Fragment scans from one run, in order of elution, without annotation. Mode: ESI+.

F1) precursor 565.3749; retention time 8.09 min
Product m/z	rel_int
109.100	16
125.059	13
181.116	12
211.129	11
249.227	11
250.105	10
251.212	14
257.133	13
365.202	13
562.310	13
563.317	17
563.348	19
563.425	13
565.371	100

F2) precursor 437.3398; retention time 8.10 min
Product m/z	rel_int
97.101	4
143.068	4
189.150	4
217.191	3
327.265	5
378.241	4
395.309	4
399.311	3
401.382	3
403.297	4
419.334	5
435.301	4
435.336	3
437.336	100

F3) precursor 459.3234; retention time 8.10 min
Product m/z	rel_int
151.062	12
208.172	8
235.195	6
243.169	6
247.166	6
253.182	7
399.339	7
411.372	10
415.338	7
439.348	27
440.351	10
457.314	16
457.366	34
459.319	100

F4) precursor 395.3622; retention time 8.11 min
Product m/z	rel_int
105.068	30
132.092	26
157.107	26
161.146	28
165.154	29
189.159	26
248.243	30
255.215	24
257.225	33
329.338	26
337.297	25
352.364	23
393.350	55
395.359	100

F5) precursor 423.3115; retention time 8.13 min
Product m/z	rel_int
109.105	20
137.142	18
151.121	19
179.182	20
191.185	23
203.178	19
229.188	21
237.055	19
271.252	19
274.213	19
403.297	22
407.342	29
421.338	100
423.307	72

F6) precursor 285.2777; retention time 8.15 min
Product m/z	rel_int
85.097	64
103.075	83
109.092	100
111.116	78
127.149	80
129.084	46
175.093	83
195.165	92
243.119	42
266.241	54
268.197	90

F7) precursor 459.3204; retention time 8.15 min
Product m/z	rel_int
137.137	18
175.110	28
205.188	15
222.785	24
229.074	15
297.281	29
297.315	19
386.298	20
389.007	20
414.153	20
441.311	15
457.236	20
457.353	47
459.323	100

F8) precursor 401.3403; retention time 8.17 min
Product m/z	rel_int
159.104	5
173.135	4
175.091	3
177.121	8
237.165	3
239.178	4
247.239	5
254.189	4
365.286	5
383.333	10
385.343	6
399.310	21
399.364	14
401.336	100

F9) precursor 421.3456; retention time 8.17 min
Product m/z	rel_int
111.009	19
135.126	24
165.139	18
175.157	18
191.028	21
203.176	19
213.124	27
213.161	19
217.198	23
241.220	19
255.219	22
349.164	19
419.350	30
421.345	100

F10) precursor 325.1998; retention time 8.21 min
Product m/z	rel_int
95.070	9
125.129	3
142.160	7
143.090	9
185.112	8
235.208	8
255.192	6
256.249	7
256.274	21
267.258	7
285.286	14
303.293	10
323.153	7
325.199	100

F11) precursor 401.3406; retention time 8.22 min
Product m/z	rel_int
87.045	17
99.078	19
163.074	15
185.148	19
257.220	18
273.165	19
284.273	15
285.223	18
319.304	19
359.192	17
382.334	18
383.276	25
399.284	31
399.315	100

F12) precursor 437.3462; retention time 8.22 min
Product m/z	rel_int
151.154	14
175.149	12
184.071	14
188.116	13
233.165	11
245.241	14
261.190	16
265.216	14
281.194	14
287.231	16
335.203	12
435.324	21
435.378	16
437.341	100

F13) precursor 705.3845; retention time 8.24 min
Product m/z	rel_int
115.073	55
157.121	49
170.112	52
175.126	69
223.048	47
361.152	82
365.135	90
446.334	50
447.205	90
476.230	58
542.488	47
650.330	72
703.488	100
703.535	94

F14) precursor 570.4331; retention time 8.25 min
Product m/z	rel_int
170.119	69
171.119	26
179.106	17
188.121	17
370.252	86
371.258	21
383.314	100
384.324	21
426.258	17
426.319	81
427.272	16
427.316	49
454.352	19
570.441	28

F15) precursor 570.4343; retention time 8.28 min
Product m/z	rel_int
107.083	29
137.102	24
152.096	24
170.111	65
296.245	26
313.278	31
355.227	26
370.265	34
371.276	24
383.195	23
383.318	89
426.325	100
427.329	24
567.439	36

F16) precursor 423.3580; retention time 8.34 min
Product m/z	rel_int
95.083	12
147.116	13
163.148	16
180.994	16
187.141	15
191.184	19
201.161	13
205.194	23
217.141	13
231.209	17
259.185	13
271.236	16
327.262	20
423.354	100

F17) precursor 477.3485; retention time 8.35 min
Product m/z	rel_int
83.082	48
177.082	40
223.123	39
247.126	40
292.160	52
318.175	37
343.264	42
407.302	50
429.425	45
437.346	100
438.320	32
456.221	40
460.349	59
475.367	35

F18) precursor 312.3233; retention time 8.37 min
Product m/z	rel_int
121.063	5
125.090	8
169.156	7
210.143	9
292.226	5
295.185	8
295.289	5
310.315	3
312.327	100

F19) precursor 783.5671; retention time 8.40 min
Product m/z	rel_int
283.156	4
393.292	100
394.297	23
395.303	8
413.167	4
413.265	51
414.268	17
485.299	3
485.333	3
780.557	5
781.473	5
781.525	3
781.571	4
783.572	4

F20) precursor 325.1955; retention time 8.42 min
Product m/z	rel_int
127.069	8
153.061	7
209.221	9
285.273	5
289.291	10
307.280	5
307.352	3
323.197	2
325.197	100

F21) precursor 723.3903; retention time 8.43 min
Product m/z	rel_int
337.114	8
465.188	3
465.241	3
537.193	3
555.206	4
611.283	9
612.262	5
667.257	3
667.319	11
668.289	3
668.326	5
721.413	7
721.494	4
723.392	100

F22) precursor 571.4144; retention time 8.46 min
Product m/z	rel_int
127.119	14
183.177	14
189.111	26
227.126	70
228.135	15
365.138	15
371.259	15
383.310	77
384.310	14
425.296	15
427.307	100
428.302	41
553.406	62
569.436	19

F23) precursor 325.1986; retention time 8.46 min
Product m/z	rel_int
125.103	8
137.131	8
149.136	6
171.120	6
173.130	5
200.143	4
203.123	6
215.188	8
226.169	5
241.198	6
269.114	3
307.137	4
323.336	6
325.201	100

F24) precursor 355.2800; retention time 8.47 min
Product m/z	rel_int
105.033	19
125.134	18
129.122	16
139.148	16
156.145	20
186.139	24
197.194	25
249.138	13
271.176	13
307.291	16
337.334	12
349.829	8
355.281	100

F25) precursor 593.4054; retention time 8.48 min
Product m/z	rel_int
209.081	4
211.092	5
279.230	13
297.210	5
297.242	11
393.221	4
405.350	10
449.292	4
577.490	5
590.429	4
591.349	5
591.383	12
591.476	3
593.406	100

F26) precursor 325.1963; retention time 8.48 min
Product m/z	rel_int
97.065	9
125.135	11
161.100	10
181.197	8
185.112	10
211.148	8
239.186	12
243.213	8
269.129	9
270.125	10
307.303	8
323.164	12
323.326	12
325.196	100

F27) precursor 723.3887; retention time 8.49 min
Product m/z	rel_int
409.153	10
439.178	7
499.143	11
555.195	12
556.214	7
611.268	11
612.270	6
664.409	6
667.278	7
667.316	14
721.401	6
721.490	7
721.541	6
723.393	100

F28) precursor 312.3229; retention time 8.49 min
Product m/z	rel_int
127.135	7
139.109	11
149.045	15
173.128	10
179.188	10
189.140	8
209.195	13
227.209	6
312.325	100

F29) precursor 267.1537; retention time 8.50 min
Product m/z	rel_int
110.094	14
179.180	11
182.122	10
189.127	7
193.150	10
248.162	10
249.137	10
251.183	3
267.155	100

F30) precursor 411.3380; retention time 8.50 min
Product m/z	rel_int
95.085	41
97.102	39
117.076	39
137.123	48
177.111	42
223.242	63
257.215	48
299.259	47
377.331	40
393.349	60
394.282	39
395.325	41
395.362	76
409.325	100

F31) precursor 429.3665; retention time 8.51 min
Product m/z	rel_int
85.098	15
100.122	16
159.119	20
175.110	24
185.099	25
258.189	16
393.351	20
411.317	17
411.365	100
412.373	26
427.297	17
427.312	18
427.359	47
429.366	98

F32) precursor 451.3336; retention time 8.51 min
Product m/z	rel_int
95.086	12
170.000	15
171.143	7
265.167	7
304.228	7
321.721	12
331.336	6
409.309	8
413.226	6
413.272	9
433.337	9
433.408	11
449.360	12
451.336	100

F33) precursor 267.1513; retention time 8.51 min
Product m/z	rel_int
163.067	100
249.140	63

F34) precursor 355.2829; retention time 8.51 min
Product m/z	rel_int
97.101	12
113.125	11
123.118	14
173.137	10
233.219	7
332.284	10
353.202	7
353.274	12
355.281	100

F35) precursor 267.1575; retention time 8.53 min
Product m/z	rel_int
163.075	100
249.157	52
250.150	59

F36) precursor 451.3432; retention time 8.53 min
Product m/z	rel_int
121.110	50
125.127	56
185.086	48
217.094	47
232.172	39
239.137	45
269.225	60
355.204	59
409.481	38
413.370	37
434.306	38
436.371	63
436.394	59
449.347	100

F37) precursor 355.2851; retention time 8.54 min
Product m/z	rel_int
107.087	100
135.110	78
156.096	75
164.154	81
221.224	48
222.058	67
260.208	81
310.329	77
327.158	51
353.229	71
353.287	100

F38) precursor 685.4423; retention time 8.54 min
Product m/z	rel_int
101.097	39
117.093	100
175.132	59
231.169	30
233.176	60
249.137	29
297.027	29
425.296	34
426.322	28
477.358	31
483.221	36
541.379	32
682.540	32
683.494	83

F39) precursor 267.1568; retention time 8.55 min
Product m/z	rel_int
249.155	14
267.155	100

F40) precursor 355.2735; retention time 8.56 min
Product m/z	rel_int
97.092	74
125.133	29
157.096	57
187.139	24
253.127	40
308.910	67
313.312	62
353.286	100

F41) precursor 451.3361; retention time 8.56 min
Product m/z	rel_int
109.099	23
124.087	20
139.069	26
161.089	20
180.140	22
210.141	20
243.208	20
295.164	18
338.137	18
382.299	18
417.367	22
436.383	100
449.321	20
451.330	88

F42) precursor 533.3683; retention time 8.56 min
Product m/z	rel_int
146.077	8
163.098	8
194.112	9
239.247	9
286.251	13
325.199	7
369.307	12
369.367	7
413.299	8
455.418	9
531.339	15
531.375	14
531.492	8
533.374	100

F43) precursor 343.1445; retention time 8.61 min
Product m/z	rel_int
105.035	14
163.021	6
163.077	100
164.049	6
164.072	9
165.089	3
243.194	5
245.129	5
271.236	6
325.193	5
327.123	6
341.178	5
341.271	12
341.310	9

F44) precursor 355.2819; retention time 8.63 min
Product m/z	rel_int
191.144	10
238.081	12
291.175	12
313.295	15
353.279	5
355.278	100

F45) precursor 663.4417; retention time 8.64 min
Product m/z	rel_int
327.081	52
383.145	33
439.173	39
439.196	46
495.204	47
495.258	100
496.280	31
551.331	42
552.344	37
607.394	34
608.397	41
660.462	23
661.433	21
661.548	20

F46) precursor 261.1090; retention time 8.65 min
Product m/z	rel_int
260.292	4
261.038	10
261.108	100

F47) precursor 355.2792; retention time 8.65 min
Product m/z	rel_int
79.055	12
173.175	8
183.177	7
198.130	10
297.272	7
308.262	4
314.333	14
353.280	4
355.277	100

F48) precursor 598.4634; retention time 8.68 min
Product m/z	rel_int
170.115	100
191.145	15
244.023	16
244.155	18
255.124	15
317.169	17
370.255	32
383.306	20
397.296	19
411.345	57
426.326	27
454.361	26
455.338	20
581.465	16

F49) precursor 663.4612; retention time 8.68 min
Product m/z	rel_int
327.082	37
383.138	20
439.207	39
495.182	9
495.272	34
496.264	20
551.310	29
551.335	32
552.311	16
552.336	11
607.394	20
661.390	12
661.453	22
663.453	100

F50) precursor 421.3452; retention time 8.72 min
Product m/z	rel_int
105.068	29
107.088	33
138.103	29
153.992	34
173.130	46
180.985	77
187.160	32
217.162	100
218.164	35
239.147	34
293.117	31
367.179	39
419.340	83
421.340	89

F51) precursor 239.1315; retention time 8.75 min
Product m/z	rel_int
89.067	13
163.074	100
165.080	16
221.134	16

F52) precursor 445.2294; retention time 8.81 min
Product m/z	rel_int
95.076	40
141.055	15
171.133	18
186.145	15
199.170	19
233.080	19
253.231	23
258.232	19
346.316	17
389.186	21
443.288	41
443.329	67
443.380	21
445.228	100

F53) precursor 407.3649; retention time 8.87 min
Product m/z	rel_int
109.067	40
133.102	70
157.107	47
185.156	41
203.173	70
217.196	100
218.201	44
339.266	50
351.300	45
364.321	52
373.372	53
405.181	57
405.209	47
405.309	43

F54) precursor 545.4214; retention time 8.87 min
Product m/z	rel_int
151.071	11
171.121	13
179.090	10
187.156	13
229.165	13
255.173	13
261.067	17
261.145	100
262.147	19
263.147	16
285.220	11
287.210	13
386.358	29
543.435	10

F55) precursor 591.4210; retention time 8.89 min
Product m/z	rel_int
97.101	19
133.097	9
153.115	8
167.064	8
250.161	8
251.116	15
269.240	9
275.289	8
280.228	10
307.185	10
351.197	9
383.283	9
449.314	9
591.423	100

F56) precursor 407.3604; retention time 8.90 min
Product m/z	rel_int
95.091	11
151.150	8
165.085	14
175.142	12
190.013	7
191.190	7
203.177	26
217.193	8
219.211	8
257.225	10
269.212	7
269.232	7
405.338	8
407.365	100

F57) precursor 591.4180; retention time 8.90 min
Product m/z	rel_int
237.122	9
307.186	11
355.240	10
355.287	7
371.251	7
384.319	7
405.348	7
419.271	11
421.315	7
439.360	8
439.395	7
589.356	10
589.397	12
591.417	100

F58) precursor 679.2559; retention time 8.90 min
Product m/z	rel_int
114.104	6
233.173	6
239.090	9
271.252	6
337.059	21
337.103	30
338.099	11
340.351	6
365.134	100
366.140	35
367.151	6
676.489	13
677.460	8
677.551	13

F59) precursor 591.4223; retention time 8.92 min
Product m/z	rel_int
95.086	8
183.190	6
209.110	7
210.166	6
225.085	6
236.028	7
238.153	6
307.174	12
383.262	10
383.307	6
384.304	7
589.419	6
589.453	9
591.419	100

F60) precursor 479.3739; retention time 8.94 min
Product m/z	rel_int
107.085	100
133.051	38
179.109	62
218.162	40
239.079	37
257.208	39
350.280	22
375.327	28
441.398	33
458.388	21
463.377	21
476.416	38
477.328	42
477.371	53

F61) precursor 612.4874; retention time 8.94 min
Product m/z	rel_int
107.077	13
139.072	15
156.103	35
384.282	14
412.304	100
413.307	52
425.382	13
439.368	22
440.370	35
595.341	14
609.445	23
609.510	25
610.508	22
612.490	45

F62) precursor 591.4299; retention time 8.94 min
Product m/z	rel_int
145.097	9
237.104	10
262.195	10
275.150	9
293.172	15
307.161	15
307.188	12
355.195	8
383.329	9
411.349	26
429.371	11
589.413	13
589.457	9
591.425	100

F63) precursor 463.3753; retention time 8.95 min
Product m/z	rel_int
107.079	21
153.060	24
177.085	23
179.072	32
179.096	40
181.093	27
261.082	24
357.352	28
376.355	21
415.326	24
417.374	51
443.363	19
445.378	31
463.372	100

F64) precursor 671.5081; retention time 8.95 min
Product m/z	rel_int
195.103	4
212.135	4
366.136	4
411.325	4
426.307	4
437.349	5
451.330	4
650.424	4
668.531	6
669.426	4
669.462	4
669.517	7
669.569	5
671.508	100

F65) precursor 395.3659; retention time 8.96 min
Product m/z	rel_int
85.095	15
95.081	15
105.065	15
119.088	16
151.143	16
159.114	17
171.138	17
201.184	16
255.214	20
273.262	16
337.113	21
377.325	16
393.351	23
395.369	100

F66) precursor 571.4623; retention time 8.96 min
Product m/z	rel_int
229.168	61
257.216	94
295.241	43
353.263	45
355.284	62
383.322	89
399.295	100
411.311	52
411.345	92
412.353	49
554.411	54
568.481	51
569.423	45
569.458	47

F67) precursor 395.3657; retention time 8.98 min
Product m/z	rel_int
141.114	11
145.099	27
159.115	36
173.126	14
188.118	13
197.121	10
225.171	13
239.167	10
313.227	10
378.334	12
393.272	14
393.310	18
393.342	19
395.370	100

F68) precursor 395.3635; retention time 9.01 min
Product m/z	rel_int
105.032	12
105.068	18
145.098	13
151.084	14
159.106	22
164.143	18
173.126	12
199.147	12
268.176	11
275.250	14
283.234	12
376.956	13
393.326	13
395.368	100

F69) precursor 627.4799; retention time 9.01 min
Product m/z	rel_int
131.076	5
170.114	26
283.141	7
369.257	5
370.251	8
397.303	8
398.302	6
423.353	5
439.337	7
439.372	12
482.393	11
625.434	5
625.529	5
627.483	100

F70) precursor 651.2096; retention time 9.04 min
Product m/z	rel_int
135.112	5
199.146	5
211.109	5
227.200	11
228.210	7
337.098	100
338.105	20
339.109	5
411.354	6
423.347	6
448.300	5
648.482	15
649.399	6
649.470	9

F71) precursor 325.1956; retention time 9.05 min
Product m/z	rel_int
167.088	7
221.141	8
273.167	8
325.194	100

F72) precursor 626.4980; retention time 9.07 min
Product m/z	rel_int
95.085	10
123.117	8
170.114	48
171.122	22
257.210	8
370.264	7
411.352	7
426.324	100
427.325	16
439.371	29
440.389	9
482.396	9
624.474	7
626.500	28

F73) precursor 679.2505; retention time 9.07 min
Product m/z	rel_int
240.203	3
247.166	4
251.128	6
283.271	4
337.101	42
338.070	4
338.106	18
339.113	4
365.134	100
366.137	22
401.331	4
441.315	3
626.528	4
677.452	6

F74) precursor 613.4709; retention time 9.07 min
Product m/z	rel_int
91.021	17
95.084	18
157.083	24
175.083	21
213.115	55
253.187	16
343.212	17
411.286	36
413.238	28
413.292	100
414.300	25
439.307	17
439.367	30
595.452	55

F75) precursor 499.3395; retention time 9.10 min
Product m/z	rel_int
93.066	79
101.070	64
163.099	61
195.074	66
215.106	66
243.087	84
255.233	100
256.124	87
263.167	62
321.259	68
337.104	86
381.340	68
496.390	92
497.403	68

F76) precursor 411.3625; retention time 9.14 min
Product m/z	rel_int
93.069	100
95.088	53
136.151	73
157.108	74
162.102	53
183.102	49
187.150	72
239.182	66
247.249	48
255.166	66
278.181	58
325.261	84
409.317	47
409.360	75

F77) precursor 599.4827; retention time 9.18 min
Product m/z	rel_int
355.238	21
355.278	25
381.304	89
382.302	32
383.303	98
384.317	30
385.323	23
397.296	29
399.301	24
411.359	24
437.359	100
438.353	31
453.354	35
455.372	23

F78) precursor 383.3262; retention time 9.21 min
Product m/z	rel_int
125.135	15
145.091	13
149.125	10
161.093	14
163.149	23
183.145	12
247.241	12
320.313	13
365.325	11
381.127	16
381.294	25
381.363	12
381.392	10
383.328	100

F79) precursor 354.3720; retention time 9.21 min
Product m/z	rel_int
98.044	6
194.110	4
249.144	8
256.233	4
279.155	8
279.230	5
350.768	4
352.129	6
352.363	5
354.367	100

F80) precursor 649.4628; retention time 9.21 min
Product m/z	rel_int
165.120	3
193.155	3
211.090	6
227.123	3
227.190	3
281.178	3
337.103	100
338.110	19
440.364	4
449.269	3
521.353	3
647.394	6
647.483	3
649.454	29

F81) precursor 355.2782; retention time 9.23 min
Product m/z	rel_int
109.104	19
183.180	5
210.230	11
223.042	8
285.274	9
353.300	10
355.278	100

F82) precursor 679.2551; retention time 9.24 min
Product m/z	rel_int
173.005	6
283.265	16
337.107	58
338.066	7
338.101	10
364.956	7
365.045	7
365.134	100
366.130	27
367.135	7
439.209	6
676.481	8
677.531	7
677.574	8

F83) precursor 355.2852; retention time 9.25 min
Product m/z	rel_int
164.023	27
175.107	75
240.049	100
353.151	47

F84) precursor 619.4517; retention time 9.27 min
Product m/z	rel_int
195.091	3
195.121	4
209.116	5
210.113	4
237.146	12
322.225	4
383.306	5
419.235	4
425.332	4
439.379	4
455.346	3
475.346	4
617.440	4
619.457	100

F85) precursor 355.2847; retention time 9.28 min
Product m/z	rel_int
150.091	15
336.319	14
353.390	9
355.280	100

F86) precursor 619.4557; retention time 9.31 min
Product m/z	rel_int
178.072	6
181.094	5
231.157	5
237.147	16
255.225	5
383.311	12
405.243	5
412.361	6
439.370	5
503.353	6
616.409	7
617.447	9
617.483	8
619.454	100

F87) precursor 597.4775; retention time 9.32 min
Product m/z	rel_int
197.153	18
201.151	30
383.321	100
384.322	42
397.293	18
398.292	16
439.383	18
440.358	22
447.288	17
453.352	28
454.361	22
455.350	20
579.509	19
597.473	25

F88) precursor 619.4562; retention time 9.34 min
Product m/z	rel_int
183.109	9
243.166	10
287.249	10
322.112	11
355.280	10
373.969	10
383.292	16
383.316	23
399.306	9
411.342	15
420.290	10
582.437	9
617.421	10
619.456	100

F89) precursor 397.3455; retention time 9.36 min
Product m/z	rel_int
117.049	28
133.101	17
161.100	19
161.134	16
162.133	15
171.117	33
173.136	28
175.114	15
187.146	17
189.132	18
261.256	53
395.272	20
395.340	39
395.371	100

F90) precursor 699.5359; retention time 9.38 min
Product m/z	rel_int
101.075	8
175.141	8
233.177	16
323.243	14
345.218	7
381.214	8
413.276	9
439.369	10
441.276	11
453.345	15
679.471	8
697.489	9
697.547	13
699.546	100

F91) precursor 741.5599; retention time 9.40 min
Product m/z	rel_int
175.156	83
182.082	63
255.201	65
256.231	56
439.319	77
460.176	53
467.352	55
481.248	57
495.446	59
619.396	61
738.533	65
738.580	53
739.535	88
739.575	100

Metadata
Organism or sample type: Homo sapiens
Instrument: maXis
Extract: 80% methanol
Method: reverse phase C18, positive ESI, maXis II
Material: skin swab
Clinical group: deceased
Treatment: decomposition of donor body outdoors
Title: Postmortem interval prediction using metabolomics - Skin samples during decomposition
